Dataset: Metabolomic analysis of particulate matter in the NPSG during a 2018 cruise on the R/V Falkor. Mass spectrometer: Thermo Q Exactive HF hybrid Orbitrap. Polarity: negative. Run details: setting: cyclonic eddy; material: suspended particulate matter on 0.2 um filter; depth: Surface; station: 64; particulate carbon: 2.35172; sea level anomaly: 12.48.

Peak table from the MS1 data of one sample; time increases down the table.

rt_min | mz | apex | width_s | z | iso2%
12.30 | 173.977 | 6.6e4 | 7 | - | -
12.31 | 177.077 | 1.9e5 | 6 | - | -
12.31 | 138.066 | 1.7e5 | 12 | - | -
12.31 | 201.077 | 1.3e5 | 15 | - | -
12.31 | 101.034 | 1.2e5 | 27 | - | -
12.31 | 101.023 | 1.0e5 | 25 | - | -
12.34 | 61.017 | 5.3e5 | 7 | - | -
12.34 | 231.087 | 7.8e4 | 14 | - | -
12.36 | 133.013 | 3.8e5 | 23 | - | -
12.36 | 61.009 | 1.4e5 | 25 | - | -
12.37 | 237.124 | 7.3e4 | 7 | - | -
12.39 | 65.013 | 5.5e5 | 6 | - | -
12.39 | 92.024 | 4.7e5 | 5 | - | -
12.39 | 122.035 | 3.8e5 | 6 | - | -
12.39 | 219.087 | 9.9e4 | 22 | - | -
12.39 | 99.019 | 8.8e4 | 10 | - | -
12.43 | 60.870 | 5.4e5 | 5 | - | -
12.45 | 227.349 | 1.8e5 | 11 | - | -
12.46 | 61.017 | 4.8e5 | 9 | - | -
12.46 | 141.965 | 1.4e5 | 11 | - | -
12.46 | 217.108 | 7.8e4 | 10 | - | -
12.48 | 61.016 | 3.5e5 | 5 | - | -
12.48 | 61.004 | 1.4e5 | 13 | - | -
12.49 | 61.036 | 2.3e5 | 37 | - | -
12.49 | 227.344 | 2.0e5 | 19 | - | -
12.51 | 203.092 | 1.5e5 | 41 | - | -
12.51 | 144.056 | 1.3e5 | 8 | - | -
12.51 | 64.000 | 1.3e5 | 10 | - | -
12.51 | 177.077 | 9.3e4 | 5 | - | -
12.54 | 61.010 | 2.0e5 | 41 | - | -
12.54 | 157.997 | 1.0e5 | 9 | - | -
12.55 | 273.135 | 9.7e4 | 18 | - | -
12.55 | 245.103 | 9.6e4 | 13 | - | -
12.57 | 60.979 | 1.5e5 | 28 | - | -
12.59 | 74.024 | 1.6e5 | 27 | - | -
12.60 | 158.007 | 9.0e4 | 13 | - | -
12.60 | 151.039 | 8.9e4 | 7 | - | -
12.60 | 83.049 | 7.5e4 | 9 | - | -
12.62 | 198.078 | 1.5e5 | 10 | - | -
12.62 | 187.097 | 9.5e4 | 11 | - | -
12.62 | 138.019 | 9.1e4 | 6 | - | -
12.63 | 186.078 | 2.1e5 | 19 | - | -
12.63 | 94.913 | 1.7e5 | 16 | - | -
12.63 | 213.149 | 1.5e5 | 43 | - | -
12.63 | 114.019 | 1.0e5 | 5 | - | -
12.65 | 145.051 | 6.8e5 | 18 | - | -
12.65 | 148.051 | 5.4e5 | 8 | - | -
12.65 | 121.051 | 4.5e5 | 15 | - | -
12.65 | 82.029 | 4.2e5 | 26 | - | -
12.65 | 120.056 | 4.0e5 | 17 | - | -
12.65 | 131.035 | 3.8e5 | 14 | - | -
12.65 | 81.045 | 3.6e5 | 23 | - | -
12.65 | 171.067 | 3.4e5 | 8 | - | -
12.65 | 82.040 | 3.2e5 | 9 | - | -
12.65 | 97.040 | 1.7e5 | 27 | - | -
12.65 | 144.056 | 1.7e5 | 21 | - | -
12.65 | 146.071 | 1.5e5 | 16 | - | -
12.65 | 184.062 | 1.1e5 | 10 | - | -
12.65 | 237.124 | 9.7e4 | 11 | - | -
12.65 | 233.103 | 7.8e4 | 15 | - | -
12.66 | 60.974 | 1.6e5 | 38 | - | -
12.68 | 130.040 | 3.4e5 | 14 | - | -
12.68 | 118.040 | 3.2e5 | 13 | - | -
12.68 | 149.046 | 1.5e5 | 7 | - | -
12.68 | 201.077 | 1.1e5 | 22 | - | -
12.68 | 164.046 | 9.5e4 | 6 | - | -
12.68 | 155.071 | 7.6e4 | 5 | - | -
12.69 | 92.024 | 5.8e5 | 10 | - | -
12.69 | 68.013 | 5.6e5 | 9 | - | -
12.69 | 65.013 | 5.2e5 | 8 | - | -
12.69 | 136.051 | 5.2e5 | 10 | - | -
12.69 | 134.035 | 4.6e5 | 8 | - | -
12.69 | 163.062 | 4.4e5 | 11 | - | -
12.69 | 105.045 | 4.0e5 | 24 | - | -
12.69 | 122.035 | 4.0e5 | 7 | - | -
12.69 | 107.024 | 3.6e5 | 7 | - | -
12.69 | 66.009 | 3.4e5 | 11 | - | -
12.69 | 150.066 | 3.4e5 | 16 | - | -
12.69 | 157.051 | 3.2e5 | 19 | - | -
12.69 | 95.024 | 3.2e5 | 9 | - | -
12.69 | 110.035 | 2.9e5 | 10 | - | -
12.69 | 175.062 | 2.9e5 | 21 | - | -
12.69 | 123.055 | 2.8e5 | 18 | - | -
12.69 | 86.024 | 2.8e5 | 9 | - | -
12.69 | 159.067 | 2.7e5 | 20 | - | -
12.69 | 189.078 | 2.6e5 | 9 | - | -
12.69 | 65.997 | 2.4e5 | 20 | - | -
12.69 | 138.066 | 2.4e5 | 24 | - | -
12.69 | 108.019 | 2.3e5 | 9 | - | -
12.69 | 147.067 | 2.2e5 | 22 | - | -
12.69 | 121.040 | 2.1e5 | 24 | - | -
12.69 | 99.019 | 2.0e5 | 6 | - | -
12.69 | 177.077 | 1.6e5 | 25 | - | -
12.69 | 146.035 | 1.5e5 | 12 | - | -
12.69 | 173.082 | 1.5e5 | 21 | - | -
12.69 | 111.019 | 1.3e5 | 5 | - | -
12.69 | 191.056 | 1.2e5 | 6 | - | -
12.69 | 97.065 | 1.1e5 | 32 | - | -
12.69 | 165.077 | 1.1e5 | 8 | - | -
12.69 | 133.059 | 7.3e4 | 6 | - | -
12.72 | 60.870 | 4.6e5 | 5 | - | -
12.72 | 60.973 | 1.8e5 | 7 | - | -
12.72 | 174.940 | 1.3e5 | 33 | - | -
12.74 | 136.076 | 1.3e5 | 11 | - | -
12.74 | 128.034 | 1.1e5 | 16 | - | -
12.77 | 116.927 | 8.4e4 | 11 | - | -
12.78 | 94.963 | 9.9e4 | 27 | - | -
12.80 | 60.967 | 5.7e5 | 15 | - | -
12.81 | 90.009 | 1.3e5 | 15 | - | -
12.81 | 289.130 | 1.1e5 | 19 | - | -
12.81 | 202.073 | 1.1e5 | 16 | - | -
12.83 | 61.017 | 5.9e5 | 7 | - | -
12.83 | 160.051 | 1.3e5 | 11 | - | -
12.83 | 157.015 | 1.3e5 | 9 | - | -
12.84 | 231.087 | 9.7e4 | 15 | - | -
12.86 | 125.035 | 2.0e5 | 9 | - | -
12.86 | 114.019 | 1.7e5 | 13 | - | -
12.86 | 162.067 | 1.7e5 | 24 | - | -
12.86 | 99.019 | 1.5e5 | 12 | - | -
12.86 | 152.046 | 1.1e5 | 8 | - | -
12.86 | 137.035 | 1.1e5 | 10 | - | -
12.86 | 101.023 | 1.1e5 | 16 | - | -
12.87 | 96.969 | 5.6e5 | 13 | - | -
12.87 | 243.124 | 1.1e5 | 52 | - | -
12.89 | 135.944 | 1.7e5 | 23 | - | -
12.89 | 187.097 | 1.1e5 | 11 | - | -
12.90 | 93.008 | 1.6e5 | 14 | - | -
12.90 | 84.008 | 1.2e5 | 23 | - | -
12.90 | 149.008 | 8.4e4 | 6 | - | -
12.92 | 213.073 | 8.7e4 | 13 | - | -
12.93 | 143.070 | 1.3e5 | 31 | - | -
12.95 | 156.942 | 6.6e5 | 4 | - | -
12.95 | 80.916 | 6.3e5 | 4 | - | -
12.95 | 78.918 | 4.5e5 | 5 | - | -
12.95 | 172.976 | 3.4e5 | 3 | - | -
12.95 | 89.023 | 1.1e5 | 17 | - | -
12.98 | 60.870 | 6.4e5 | 20 | - | -
13.01 | 336.834 | 5.1e5 | 13 | - | -
13.01 | 256.877 | 4.9e5 | 10 | - | -
13.03 | 103.998 | 3.0e5 | 6 | - | -
13.03 | 120.937 | 2.8e5 | 4 | - | -
13.04 | 114.935 | 3.8e5 | 206 | - | -
13.07 | 60.947 | 3.3e5 | 31 | - | -
13.07 | 61.036 | 3.0e5 | 17 | - | -
13.09 | 97.965 | 3.9e5 | 4 | - | -
13.10 | 115.075 | 3.9e5 | 38 | - | -
13.10 | 157.123 | 2.6e5 | 44 | - | -
13.15 | 65.013 | 5.0e5 | 6 | - | -
13.15 | 60.957 | 3.0e5 | 22 | - | -
13.16 | 316.871 | 6.2e5 | 11 | - | -
13.16 | 130.040 | 4.5e5 | 6 | - | -
13.18 | 198.919 | 5.9e5 | 19 | - | -
13.19 | 95.983 | 5.4e5 | 15 | - | -
13.21 | 140.976 | 6.5e5 | 15 | - | -
13.21 | 505.857 | 5.0e5 | 18 | - | -
13.21 | 390.863 | 4.8e5 | 15 | - | -
13.21 | 627.791 | 3.7e5 | 21 | - | -
13.22 | 227.343 | 4.6e5 | 20 | - | -
13.22 | 198.927 | 4.3e5 | 32 | - | -
13.22 | 294.891 | 4.2e5 | 19 | - | -
13.24 | 96.888 | 6.7e5 | 23 | - | -
13.24 | 620.852 | 5.4e5 | 7 | - | -
13.24 | 96.931 | 3.9e5 | 8 | - | -
13.24 | 740.787 | 3.9e5 | 6 | - | -
13.24 | 60.869 | 3.7e5 | 8 | - | -
13.24 | 195.629 | 2.1e5 | 17 | - | -
13.25 | 527.826 | 5.7e5 | 23 | - | -
13.25 | 512.796 | 4.1e5 | 10 | - | -
13.27 | 644.818 | 2.4e5 | 9 | - | -
13.28 | 757.814 | 2.8e5 | 5 | - | -
13.30 | 123.901 | 4.2e5 | 52 | - | -
13.30 | 60.947 | 3.3e5 | 11 | - | -
13.30 | 61.027 | 3.0e5 | 25 | - | -
13.31 | 97.029 | 6.6e5 | 26 | - | -
13.31 | 548.746 | 6.2e5 | 23 | - | -
13.31 | 97.047 | 5.9e5 | 30 | - | -
13.31 | 61.036 | 3.3e5 | 16 | - | -
13.38 | 96.923 | 3.5e5 | 11 | - | -
13.39 | 252.874 | 4.2e5 | 32 | - | -
13.39 | 436.797 | 3.6e5 | 24 | - | -
13.41 | 60.870 | 5.2e5 | 16 | - | -
13.45 | 98.966 | 5.1e5 | 25 | - | -
13.45 | 96.994 | 2.6e5 | 14 | - | -
13.47 | 255.233 | 3.9e5 | 16 | - | -
13.48 | 316.871 | 4.7e5 | 11 | - | -
13.48 | 218.913 | 3.1e5 | 6 | - | -
13.53 | 114.935 | 3.5e5 | 126 | - | -
13.53 | 337.835 | 2.5e5 | 21 | - | -
13.54 | 220.890 | 2.1e5 | 6 | - | -
13.56 | 272.855 | 2.5e5 | 26 | - | -
13.57 | 96.870 | 2.4e5 | 19 | - | -
13.57 | 61.009 | 1.8e5 | 19 | - | -
13.59 | 325.850 | 3.1e5 | 15 | - | -
13.60 | 337.906 | 3.9e5 | 28 | - | -
13.60 | 97.965 | 2.2e5 | 12 | - | -
13.62 | 115.075 | 3.7e5 | 158 | - | -
13.63 | 227.344 | 2.5e5 | 24 | - | -
13.65 | 136.051 | 6.4e5 | 12 | - | -
13.65 | 105.045 | 5.7e5 | 9 | - | -
13.65 | 150.066 | 5.5e5 | 9 | - | -
13.65 | 122.035 | 5.3e5 | 7 | - | -
13.65 | 154.905 | 5.3e5 | 40 | - | -
13.65 | 123.055 | 4.8e5 | 9 | - | -
13.65 | 121.051 | 4.5e5 | 7 | - | -
13.65 | 159.067 | 3.4e5 | 6 | - | -
13.65 | 110.035 | 2.7e5 | 35 | - | -
13.65 | 91.021 | 2.5e5 | 29 | - | -
13.65 | 156.902 | 1.8e5 | 5 | - | -
13.65 | 173.083 | 1.7e5 | 7 | - | -
13.66 | 148.051 | 5.7e5 | 12 | - | -
13.68 | 65.013 | 5.7e5 | 9 | - | -
13.68 | 82.029 | 5.3e5 | 10 | - | -
13.68 | 66.009 | 4.5e5 | 6 | - | -
13.68 | 82.040 | 3.9e5 | 6 | - | -
13.68 | 81.045 | 3.7e5 | 9 | - | -
13.68 | 164.934 | 2.9e5 | 24 | - | -
13.68 | 124.051 | 2.6e5 | 7 | - | -
13.69 | 96.714 | 6.2e5 | 8 | - | -
13.69 | 65.997 | 3.1e5 | 7 | - | -
13.69 | 97.009 | 2.5e5 | 14 | - | -
13.69 | 99.044 | 2.0e5 | 27 | - | -
13.71 | 338.831 | 2.6e5 | 26 | - | -
13.71 | 352.812 | 2.4e5 | 16 | - | -
13.71 | 249.970 | 2.1e5 | 36 | - | -
13.71 | 219.893 | 1.7e5 | 7 | - | -
13.72 | 336.858 | 1.8e5 | 9 | - | -
13.74 | 60.870 | 6.3e5 | 7 | - | -
13.75 | 274.888 | 2.5e5 | 19 | - | -
13.75 | 254.894 | 1.4e5 | 8 | - | -
13.75 | 147.029 | 1.2e5 | 7 | - | -
13.75 | 234.907 | 1.2e5 | 9 | - | -
13.77 | 256.877 | 5.9e5 | 29 | - | -
13.77 | 98.966 | 4.1e5 | 28 | - | -
13.78 | 213.149 | 1.8e5 | 5 | - | -
13.78 | 60.974 | 1.7e5 | 26 | - | -
13.78 | 154.913 | 1.5e5 | 11 | - | -
13.78 | 97.029 | 1.4e5 | 14 | - | -
13.80 | 60.947 | 2.7e5 | 39 | - | -
13.80 | 61.036 | 2.5e5 | 28 | - | -
13.80 | 89.023 | 1.2e5 | 9 | - | -
13.80 | 146.071 | 1.2e5 | 6 | - | -
13.81 | 85.028 | 1.7e5 | 47 | - | -
13.83 | 95.979 | 1.5e5 | 19 | - | -
13.83 | 171.138 | 9.8e4 | 5 | - | -
13.84 | 103.998 | 4.5e5 | 36 | - | -
13.86 | 158.934 | 4.7e5 | 5 | - | -
13.86 | 120.937 | 3.7e5 | 7 | - | -
13.86 | 61.027 | 2.8e5 | 33 | - | -
13.86 | 180.942 | 1.4e5 | 5 | - | -
13.86 | 101.035 | 1.3e5 | 35 | - | -
13.87 | 339.905 | 2.2e5 | 100 | - | -
13.87 | 117.018 | 1.8e5 | 12 | - | -
13.89 | 68.013 | 5.8e5 | 5 | - | -
13.89 | 61.017 | 5.6e5 | 14 | - | -
13.89 | 111.055 | 3.6e5 | 17 | - | -
13.89 | 138.066 | 3.1e5 | 18 | - | -
13.89 | 124.051 | 3.1e5 | 18 | - | -
13.90 | 96.910 | 1.1e5 | 9 | - | -
13.92 | 129.018 | 1.8e5 | 22 | - | -
13.92 | 219.893 | 1.1e5 | 8 | - | -
13.95 | 210.908 | 3.2e5 | 23 | - | -
13.95 | 252.921 | 1.7e5 | 5 | - | -
13.97 | 143.107 | 2.2e5 | 96 | - | -
13.97 | 84.008 | 1.3e5 | 15 | - | -
13.97 | 201.077 | 1.2e5 | 12 | - | -
13.98 | 60.974 | 1.6e5 | 47 | - | -
13.98 | 156.942 | 1.2e5 | 4 | - | -
14.00 | 76.969 | 3.4e5 | 42 | - | -
14.00 | 86.024 | 2.7e5 | 36 | - | -
14.00 | 97.205 | 1.1e5 | 6 | - | -
14.01 | 65.997 | 4.0e5 | 15 | - | -
14.01 | 135.970 | 2.2e5 | 15 | - | -
14.01 | 111.019 | 1.9e5 | 16 | - | -
14.01 | 203.092 | 1.5e5 | 29 | - | -
14.01 | 119.024 | 1.2e5 | 6 | - | -
14.01 | 143.070 | 1.2e5 | 5 | - | -
14.01 | 146.035 | 1.2e5 | 18 | - | -
14.01 | 139.050 | 7.8e4 | 17 | - | -
14.03 | 171.138 | 1.0e5 | 12 | - | -
14.04 | 101.023 | 1.2e5 | 11 | - | -
14.06 | 108.019 | 2.3e5 | 28 | - | -
14.06 | 172.062 | 1.8e5 | 16 | - | -
14.06 | 92.959 | 1.7e5 | 52 | - | -
14.06 | 134.071 | 1.3e5 | 15 | - | -
14.06 | 191.093 | 1.0e5 | 11 | - | -
14.07 | 348.870 | 9.6e4 | 17 | - | -
14.09 | 93.033 | 2.4e5 | 27 | - | -
14.09 | 152.046 | 1.3e5 | 11 | - | -
14.09 | 138.030 | 1.2e5 | 12 | - | -
14.10 | 60.870 | 3.7e5 | 5 | - | -
14.10 | 89.023 | 1.3e5 | 22 | - | -
14.10 | 136.076 | 9.6e4 | 25 | - | -
14.12 | 80.964 | 3.3e5 | 36 | - | -
14.12 | 78.918 | 2.1e5 | 44 | - | -
14.13 | 61.027 | 2.4e5 | 16 | - | -
14.13 | 196.927 | 2.1e5 | 20 | - | -
14.13 | 99.019 | 1.8e5 | 14 | - | -
14.13 | 157.015 | 1.5e5 | 16 | - | -
14.13 | 105.959 | 1.5e5 | 86 | - | -
14.13 | 97.065 | 8.9e4 | 7 | - | -
14.15 | 194.931 | 3.7e5 | 31 | - | -
14.15 | 289.130 | 1.1e5 | 27 | - | -
14.16 | 149.994 | 9.6e4 | 16 | - | -
14.18 | 60.975 | 1.5e5 | 11 | - | -
14.19 | 119.024 | 1.3e5 | 17 | - | -
14.19 | 172.062 | 1.2e5 | 6 | - | -
14.19 | 202.073 | 1.1e5 | 16 | - | -
14.19 | 191.056 | 1.1e5 | 27 | - | -
14.21 | 92.024 | 6.7e5 | 4 | - | -
14.21 | 148.051 | 6.2e5 | 4 | - | -
14.21 | 131.035 | 5.8e5 | 11 | - | -
14.21 | 122.035 | 5.7e5 | 5 | - | -
14.21 | 163.062 | 5.1e5 | 4 | - | -
14.21 | 60.870 | 5.1e5 | 11 | - | -
14.21 | 107.024 | 4.8e5 | 4 | - | -
14.21 | 134.035 | 4.6e5 | 6 | - | -
14.21 | 136.051 | 4.3e5 | 6 | - | -
14.21 | 130.040 | 4.0e5 | 7 | - | -
14.21 | 157.051 | 3.9e5 | 5 | - | -
14.21 | 124.051 | 3.7e5 | 4 | - | -
14.21 | 133.051 | 3.7e5 | 9 | - | -
14.21 | 175.062 | 3.2e5 | 4 | - | -
14.21 | 93.008 | 3.0e5 | 4 | - | -
14.21 | 147.067 | 3.0e5 | 16 | - | -
14.21 | 121.040 | 2.2e5 | 18 | - | -
14.21 | 88.987 | 2.0e5 | 34 | - | -
14.21 | 144.056 | 2.0e5 | 17 | - | -
14.21 | 149.046 | 1.9e5 | 6 | - | -
14.21 | 133.040 | 1.9e5 | 6 | - | -
14.21 | 173.082 | 1.7e5 | 10 | - | -
14.21 | 174.067 | 1.4e5 | 15 | - | -
14.21 | 164.046 | 1.4e5 | 16 | - | -
14.21 | 135.055 | 1.3e5 | 6 | - | -
14.21 | 216.089 | 1.1e5 | 15 | - | -
14.21 | 113.034 | 1.1e5 | 14 | - | -
14.21 | 89.013 | 8.6e4 | 5 | - | -
14.22 | 128.034 | 1.0e5 | 7 | - | -
14.24 | 61.003 | 1.7e5 | 8 | - | -
14.24 | 219.087 | 9.3e4 | 9 | - | -
14.24 | 171.102 | 8.2e4 | 16 | - | -
14.25 | 185.082 | 1.5e5 | 51 | - | -
14.29 | 146.024 | 7.2e4 | 7 | - | -
14.32 | 128.967 | 1.6e5 | 18 | - | -
14.32 | 147.029 | 1.2e5 | 54 | - | -
14.32 | 256.877 | 9.5e4 | 7 | - | -
14.32 | 135.982 | 8.2e4 | 16 | - | -
14.33 | 129.055 | 2.3e5 | 17 | - | -
14.38 | 277.130 | 1.8e5 | 113 | - | -
14.38 | 346.872 | 1.4e5 | 39 | - | -
14.38 | 84.008 | 1.2e5 | 20 | - | -
14.39 | 96.056 | 1.4e5 | 9 | - | -
14.39 | 134.071 | 1.3e5 | 9 | - | -
14.39 | 213.073 | 1.0e5 | 19 | - | -
14.39 | 119.060 | 7.1e4 | 5 | - | -
14.41 | 60.870 | 4.1e5 | 6 | - | -
14.41 | 155.999 | 2.0e5 | 74 | - | -
14.41 | 94.963 | 7.6e4 | 19 | - | -
14.42 | 216.089 | 1.0e5 | 11 | - | -
14.42 | 96.008 | 8.3e4 | 7 | - | -
14.42 | 138.019 | 7.0e4 | 18 | - | -
14.44 | 249.977 | 4.2e5 | 162 | - | -
14.45 | 61.027 | 2.7e5 | 15 | - | -
14.45 | 157.015 | 8.1e4 | 10 | - | -
14.47 | 99.019 | 1.8e5 | 10 | - | -
14.47 | 213.149 | 1.3e5 | 45 | - | -
14.47 | 146.035 | 1.2e5 | 10 | - | -
14.47 | 135.055 | 8.9e4 | 9 | - | -
14.50 | 143.070 | 1.2e5 | 43 | - | -
14.53 | 135.982 | 8.2e4 | 9 | - | -
14.55 | 87.019 | 8.3e4 | 13 | - | -
14.56 | 108.038 | 9.7e4 | 7 | - | -
14.56 | 164.082 | 7.4e4 | 10 | - | -
14.61 | 176.932 | 5.3e5 | 6 | - | -
14.61 | 80.011 | 5.0e5 | 4 | - | -
14.61 | 82.029 | 4.6e5 | 6 | - | -
14.61 | 81.045 | 4.4e5 | 12 | - | -
14.61 | 156.942 | 4.2e5 | 6 | - | -
14.61 | 172.976 | 3.2e5 | 8 | - | -
14.61 | 142.962 | 1.5e5 | 13 | - | -
14.61 | 348.870 | 1.3e5 | 13 | - | -
14.62 | 65.013 | 5.6e5 | 5 | - | -
14.62 | 82.040 | 4.1e5 | 6 | - | -
14.62 | 61.027 | 2.6e5 | 18 | - | -
14.64 | 61.017 | 5.0e5 | 7 | - | -
14.64 | 60.870 | 4.6e5 | 6 | - | -
14.64 | 213.073 | 9.3e4 | 6 | - | -
14.64 | 94.963 | 8.4e4 | 21 | - | -
14.65 | 60.967 | 5.5e5 | 7 | - | -
14.65 | 103.039 | 1.1e5 | 19 | - | -
14.65 | 103.003 | 8.3e4 | 15 | - | -
14.65 | 243.124 | 7.1e4 | 13 | - | -
14.67 | 227.342 | 1.8e5 | 81 | - | -
14.68 | 131.035 | 4.7e5 | 10 | - | -
14.68 | 157.051 | 3.8e5 | 11 | - | -
14.68 | 166.061 | 1.1e5 | 9 | - | -
14.68 | 289.129 | 8.6e4 | 10 | - | -
14.68 | 187.097 | 8.5e4 | 5 | - | -
14.71 | 68.013 | 6.4e5 | 5 | - | -
14.71 | 60.870 | 4.3e5 | 6 | - | -
14.71 | 108.019 | 4.0e5 | 5 | - | -
